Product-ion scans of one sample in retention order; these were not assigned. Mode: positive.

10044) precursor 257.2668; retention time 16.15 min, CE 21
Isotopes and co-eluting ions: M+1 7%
strong: [257.2669]
weak: [54.9578, 61.9948, 195.0121, 196.0048]

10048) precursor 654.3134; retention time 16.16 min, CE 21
strong: [88.1121]
medium: [69.8787, 305.0569, 433.9351, 461.7878, 503.8803, 556.4391]

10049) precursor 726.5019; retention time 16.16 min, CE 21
strong: [102.1276]
medium: [93.8726, 95.1092, 359.8928, 444.1130, 631.4206, 726.5012]

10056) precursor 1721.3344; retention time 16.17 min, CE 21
strong: [203.0854]
medium: [162.7067, 187.5325, 193.6455, 222.6748, 252.6685, 730.9817, 831.5538, 945.7354, 1026.1846, 1221.7535, 1356.1008, 1562.4294]

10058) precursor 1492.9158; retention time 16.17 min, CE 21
strong: [170.7961, 179.9604, 317.8013, 332.7917, 567.4333, 792.1837, 1019.2502]

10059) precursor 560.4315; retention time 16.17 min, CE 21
strong: [77.1063, 102.8775, 124.8986, 158.9639, 166.0339, 208.7962, 238.8747, 454.4857, 518.4481]

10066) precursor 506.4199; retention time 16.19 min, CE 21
strong: [102.1275, 116.1071]
medium: [134.0719, 160.9687, 274.0501, 456.1392, 466.0185]

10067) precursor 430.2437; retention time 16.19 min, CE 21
strong: [158.9640, 430.2429]
medium: [60.0809]
weak: [64.9014, 64.9775, 83.0883, 168.0364, 203.1349, 370.0934]

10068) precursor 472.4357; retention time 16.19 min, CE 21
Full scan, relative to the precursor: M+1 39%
strong: [102.1277]
medium: [83.1091, 90.9590, 192.8027, 221.0586, 340.3265]

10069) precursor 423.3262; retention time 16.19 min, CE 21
strong: [423.3257]
medium: [203.0854]
weak: [87.8702, 268.2888, 326.7694, 329.6618, 360.7925, 406.1771]

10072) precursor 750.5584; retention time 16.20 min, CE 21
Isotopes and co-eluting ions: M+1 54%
strong: [88.1120, 750.5578]

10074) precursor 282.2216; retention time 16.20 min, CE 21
strong: [282.2217]
weak: [69.0025, 86.8752, 119.9015, 133.0812, 184.8219, 257.9354, 258.8192]

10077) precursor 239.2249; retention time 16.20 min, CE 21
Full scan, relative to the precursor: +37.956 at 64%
strong: [102.1277]
weak: [89.0599, 91.0540, 237.1335]

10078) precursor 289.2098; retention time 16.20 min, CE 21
strong: [88.1120, 203.0851]
weak: [52.9525, 259.9489]

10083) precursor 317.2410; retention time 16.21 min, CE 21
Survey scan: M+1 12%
strong: [102.1277]
weak: [86.9276, 117.9579, 148.9648, 279.8494, 286.1490, 287.1954, 300.1643]

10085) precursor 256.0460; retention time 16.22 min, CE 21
strong: [194.0093, 256.0460]
weak: [88.0758, 125.1072]

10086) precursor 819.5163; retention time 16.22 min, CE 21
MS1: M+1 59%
strong: [156.1750]
medium: [101.1163, 112.0848, 118.9339, 143.9971, 232.8966]

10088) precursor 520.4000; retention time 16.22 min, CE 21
strong: [59.9453, 65.0577, 127.8466, 203.0702, 209.0995, 354.8522]

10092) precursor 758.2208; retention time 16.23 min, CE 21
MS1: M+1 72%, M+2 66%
strong: [758.2216]
medium: [281.0511, 299.0620, 415.0371]
weak: [129.8277, 149.0449, 221.0840, 225.0429, 239.0960, 277.2206, 281.0348, 295.1028, 341.0179, 355.0692, 359.0281, 404.3806, 429.0896, 503.1071, 575.9277, 634.8511]

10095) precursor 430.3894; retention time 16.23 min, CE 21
strong: [158.9641]
medium: [60.0808]
weak: [64.9774, 98.9843, 175.0901, 311.2946, 380.1190, 430.3914]

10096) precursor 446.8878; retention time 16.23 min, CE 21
strong: [149.0236, 174.9382]
medium: [113.9448, 167.0338, 305.8613]

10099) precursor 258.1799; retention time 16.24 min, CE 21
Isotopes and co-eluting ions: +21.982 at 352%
strong: [258.1789]
weak: [81.0180, 145.9253, 146.1002, 184.1798, 196.0049]

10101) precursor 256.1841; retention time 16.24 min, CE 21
strong: [256.1840]
weak: [125.1073, 157.0793, 194.0092]

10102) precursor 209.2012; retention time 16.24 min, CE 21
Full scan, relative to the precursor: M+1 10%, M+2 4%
strong: [209.2011]
weak: [149.0233, 167.0339]

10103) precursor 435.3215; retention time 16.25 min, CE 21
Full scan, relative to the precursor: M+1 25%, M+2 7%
strong: [435.3253]
medium: [81.6343, 94.5232, 109.4222, 166.2201, 300.7411, 428.8439]

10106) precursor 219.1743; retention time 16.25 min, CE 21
strong: [219.1742]
weak: [54.8955, 120.8632]

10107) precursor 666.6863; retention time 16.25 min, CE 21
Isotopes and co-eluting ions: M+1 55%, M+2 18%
strong: [102.1276]
weak: [82.0973, 202.0897, 565.5668, 666.6874]

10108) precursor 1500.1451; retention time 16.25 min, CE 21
strong: [176.8342, 268.8165, 590.4172, 659.8515, 1171.8716]

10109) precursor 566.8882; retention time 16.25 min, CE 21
strong: [158.9641, 283.2830, 299.3048, 300.3097, 310.3098, 311.3142, 327.3351, 430.9128]
medium: [66.9308, 282.2797, 282.2977, 309.3270, 328.3409, 487.7943]

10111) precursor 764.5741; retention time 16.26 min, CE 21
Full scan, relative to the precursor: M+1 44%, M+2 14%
strong: [102.1276]
medium: [764.5739]

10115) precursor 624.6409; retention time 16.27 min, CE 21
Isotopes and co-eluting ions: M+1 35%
strong: [88.1120, 624.6336]
medium: [565.5659]
weak: [221.0844, 239.0951, 243.8810, 295.1024, 369.1235, 389.0811, 451.1523, 510.0818, 513.2526, 537.5306, 569.3185]

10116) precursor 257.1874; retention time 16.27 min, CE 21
strong: [257.1875]
weak: [104.9668, 126.9537, 181.8406, 194.0099, 195.0124, 196.0047, 200.1094, 231.1568]

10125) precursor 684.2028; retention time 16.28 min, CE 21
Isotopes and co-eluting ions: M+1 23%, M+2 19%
strong: [684.2026]
medium: [355.0708, 359.0285, 429.0892]
weak: [73.0468, 102.1276, 128.9884, 210.8827, 221.0844, 225.0426, 239.0951, 281.0522, 341.0176, 343.7481, 488.7986]

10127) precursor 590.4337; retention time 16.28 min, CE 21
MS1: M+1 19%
strong: [102.1275]
medium: [93.0519, 590.4301]
weak: [83.1138, 149.1484, 220.0120, 268.9269, 308.9774, 395.7393]

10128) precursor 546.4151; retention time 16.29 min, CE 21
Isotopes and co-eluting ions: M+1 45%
strong: [156.1383]
medium: [122.1047, 156.1308, 214.8638, 245.9249, 307.2385, 345.2043, 362.0626, 487.5148]

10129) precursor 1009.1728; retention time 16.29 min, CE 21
strong: [133.0382, 167.1832, 202.0900, 244.8864, 281.0010, 311.2924, 567.7490, 571.0941, 627.0936, 732.5216, 838.6178]

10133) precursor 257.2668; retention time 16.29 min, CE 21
strong: [257.2668]
weak: [80.9615, 185.0334, 195.0128, 196.0053]

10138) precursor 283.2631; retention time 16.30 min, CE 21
strong: [283.2634]
weak: [60.0541, 89.0596, 133.0859]

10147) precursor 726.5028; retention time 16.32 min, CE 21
strong: [102.1277]
medium: [251.9928, 253.1593, 442.9908, 601.4868]
weak: [143.8570, 274.2443, 649.4491]

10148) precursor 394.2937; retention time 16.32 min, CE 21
strong: [209.1171]
medium: [149.0232, 151.0286, 389.0578, 394.2979]

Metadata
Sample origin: Homo sapiens; human cytomegalovirus
Acquired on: Thermo Orbitrap Exploris 240
This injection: treatment: HCMV infection with phosphonoacetic acid; time: 72 hours post infection; dose: 100 ug/mL; material: cultured primary fibroblast cells; method: positive mode, reversed phase C18; strain: primary human foreskin fibroblasts (HFF)
Project: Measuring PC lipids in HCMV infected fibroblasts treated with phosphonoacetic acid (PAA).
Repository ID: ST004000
